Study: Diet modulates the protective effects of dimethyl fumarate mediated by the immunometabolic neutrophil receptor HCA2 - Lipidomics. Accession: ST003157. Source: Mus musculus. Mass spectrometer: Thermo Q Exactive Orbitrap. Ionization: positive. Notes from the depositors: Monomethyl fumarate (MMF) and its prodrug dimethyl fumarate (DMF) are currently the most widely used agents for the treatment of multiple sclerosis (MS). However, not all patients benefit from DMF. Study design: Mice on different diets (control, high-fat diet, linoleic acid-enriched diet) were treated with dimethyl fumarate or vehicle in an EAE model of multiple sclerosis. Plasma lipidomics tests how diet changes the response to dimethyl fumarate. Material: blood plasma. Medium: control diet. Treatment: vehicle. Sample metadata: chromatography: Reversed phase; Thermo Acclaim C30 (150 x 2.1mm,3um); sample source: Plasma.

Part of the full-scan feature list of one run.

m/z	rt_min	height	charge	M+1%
608.5695	21.71	1.8e6	-	-
943.8086	21.71	1.7e6	-	-
659.5980	21.71	1.5e6	-	-
996.8922	21.71	1.1e6	1	72
1942.8027	21.71	1.1e6	-	-
1081.9604	21.71	1.0e6	-	-
879.7424	21.71	7.1e5	-	-
717.7308	21.71	5.6e5	-	-
940.8686	21.76	5.3e6	1	62
989.8499	21.76	3.3e6	-	-
1129.0112	21.76	2.5e6	-	-
945.8220	21.76	2.0e6	-	-
1181.0433	21.76	1.7e6	1	81
884.8433	21.76	7.8e5	-	-
920.8631	21.81	6.6e6	1	73
1968.8186	21.81	2.2e6	-	-
859.8311	21.81	1.8e6	-	-
643.6010	21.81	1.2e6	-	-
674.6710	21.86	8.2e6	-	-
972.8955	21.86	6.7e6	1	63
2622.4387	21.86	6.0e6	-	-
369.3755	21.86	5.4e6	-	-
894.8484	21.86	4.3e6	1	56
273.2572	21.86	3.5e6	-	-
832.8111	21.86	2.0e6	-	-
1995.8461	21.86	1.2e6	-	-
946.8796	21.90	7.9e6	1	69
565.5550	21.90	6.5e6	-	-
864.8371	21.90	6.0e6	1	68
591.5707	21.90	5.1e6	1	42
287.2728	21.90	4.7e6	-	-
737.6952	21.90	3.9e6	1	69
651.6071	21.90	3.8e6	1	66
838.8218	21.90	3.4e6	1	53
2596.4221	21.90	2.5e6	-	-
921.8245	21.90	2.2e6	1	53
869.7936	21.90	1.9e6	-	-
370.3737	21.90	1.7e6	-	-
285.2574	21.90	1.7e6	-	-
370.3298	21.90	1.7e6	-	-
899.8429	21.90	1.3e6	-	-
386.3772	21.90	1.3e6	-	-
873.8235	21.90	1.1e6	-	-
617.5863	21.95	8.9e6	1	34
1299.2552	21.95	7.9e6	-	-
1341.2933	21.95	7.8e6	1	36
993.9383	21.95	7.3e6	-	-
1929.7968	21.95	7.1e6	1	139
647.5740	21.95	5.8e6	1	47
895.8090	21.95	4.7e6	1	55
942.8845	21.95	4.4e6	1	75
746.6809	21.95	2.5e6	-	-
2575.3649	21.95	2.5e6	-	-
1965.8785	21.95	2.0e6	-	-
1157.0442	21.95	1.9e6	1	73
998.9113	21.95	1.5e6	1	93
992.9013	21.95	1.5e6	-	-
968.8449	21.95	1.1e6	-	-
843.7774	21.95	1.0e6	-	-
1131.0239	21.95	9.9e5	-	-
1183.0553	21.95	9.3e5	1	102
301.2883	21.95	9.1e5	-	-
928.8761	21.95	5.3e5	-	-
682.6495	21.99	8.8e6	1	50
1960.8432	21.99	3.7e6	-	-
1338.2040	21.99	3.6e6	1	112
1962.7747	21.99	3.3e6	1	136
1033.9674	21.99	3.1e6	-	-
687.6043	21.99	2.8e6	1	69
1290.2099	21.99	2.5e6	-	-
991.8672	21.99	2.2e6	-	-
939.8345	21.99	2.0e6	-	-
967.8901	21.99	1.8e6	-	-
913.8194	21.99	1.7e6	-	-
1316.2129	21.99	1.7e6	-	-
846.8272	21.99	1.2e6	-	-
1312.1904	22.04	6.6e6	1	105
1936.7695	22.04	5.5e6	1	145
1951.7806	22.04	4.7e6	-	-
1905.8039	22.04	4.6e6	-	-
1348.2675	22.04	3.9e6	-	-
1012.9276	22.04	3.7e6	1	74
965.8515	22.04	3.2e6	1	44
968.9001	22.04	3.1e6	1	63
1314.2804	22.04	2.5e6	1	101
1265.1966	22.04	2.5e6	-	-
1977.7928	22.04	1.9e6	-	-
904.8707	22.04	1.9e6	1	64
656.6345	22.04	1.9e6	-	-
878.8547	22.04	1.4e6	-	-
930.8866	22.04	1.3e6	1	63
1505.2709	22.04	1.0e6	-	-
1479.2577	22.04	7.4e5	1	133
973.8552	22.04	7.3e5	1	84
1531.2886	22.04	7.0e5	1	89
956.9032	22.04	5.6e5	-	-
580.5743	22.04	5.4e5	-	-
1990.7984	22.04	5.4e5	-	-
948.8964	22.09	6.2e6	1	65
1286.1770	22.09	4.5e6	1	93
